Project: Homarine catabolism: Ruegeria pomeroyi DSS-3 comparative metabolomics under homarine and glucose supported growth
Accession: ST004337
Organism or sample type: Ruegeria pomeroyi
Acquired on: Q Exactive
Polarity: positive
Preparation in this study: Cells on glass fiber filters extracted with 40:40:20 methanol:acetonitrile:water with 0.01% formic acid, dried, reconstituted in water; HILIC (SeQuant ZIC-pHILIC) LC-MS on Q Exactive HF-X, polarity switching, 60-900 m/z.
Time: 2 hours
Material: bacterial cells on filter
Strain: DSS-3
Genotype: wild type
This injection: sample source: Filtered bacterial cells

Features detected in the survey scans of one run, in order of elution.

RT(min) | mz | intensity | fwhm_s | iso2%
23.16 | 352.9805 | 1.5e4 | 9 | -
23.16 | 281.9706 | 1.5e4 | 30 | -
23.18 | 269.0107 | 6.4e4 | 111 | -
23.18 | 192.0619 | 5.7e4 | 73 | -
23.18 | 112.0622 | 3.8e4 | 14 | -
23.18 | 60.0674 | 2.7e4 | 10 | -
23.18 | 212.9861 | 2.6e4 | 40 | -
23.18 | 236.9533 | 2.5e4 | 28 | -
23.18 | 222.0244 | 2.1e4 | 24 | -
23.18 | 325.9604 | 2.0e4 | 57 | -
23.18 | 151.1119 | 1.8e4 | 59 | -
23.18 | 280.9838 | 1.8e4 | 47 | -
23.18 | 152.1283 | 1.8e4 | 13 | -
23.18 | 542.9402 | 1.6e4 | 20 | -
23.19 | 94.5459 | 5.2e4 | 12 | -
23.19 | 91.0508 | 4.6e4 | 81 | -
23.19 | 149.1173 | 1.7e4 | 40 | -
23.19 | 159.0305 | 1.7e4 | 61 | -
23.19 | 184.0293 | 1.5e4 | 49 | -
23.19 | 183.0737 | 1.5e4 | 11 | -
23.21 | 240.9860 | 1.5e4 | 13 | -
23.23 | 182.0314 | 9.1e4 | 141 | -
23.23 | 231.9830 | 8.5e4 | 120 | -
23.23 | 221.0235 | 6.9e4 | 173 | -
23.23 | 314.0016 | 4.2e4 | 90 | -
23.23 | 237.0010 | 2.7e4 | 52 | -
23.23 | 311.9663 | 2.4e4 | 85 | -
23.23 | 120.0908 | 1.7e4 | 194 | -
23.23 | 303.9595 | 1.6e4 | 13 | -
23.23 | 216.0055 | 1.5e4 | 7 | -
23.23 | 108.0579 | 1.5e4 | 40 | -
23.23 | 184.0815 | 1.5e4 | 13 | -
23.24 | 182.0238 | 1.0e5 | 95 | -
23.24 | 124.0375 | 4.2e4 | 143 | -
23.24 | 260.9975 | 2.9e4 | 30 | -
23.24 | 73.5325 | 2.7e4 | 11 | -
23.24 | 247.9605 | 2.1e4 | 82 | -
23.26 | 167.0468 | 7.4e4 | 87 | -
23.26 | 92.0374 | 5.1e4 | 13 | -
23.26 | 176.1395 | 4.9e4 | 128 | -
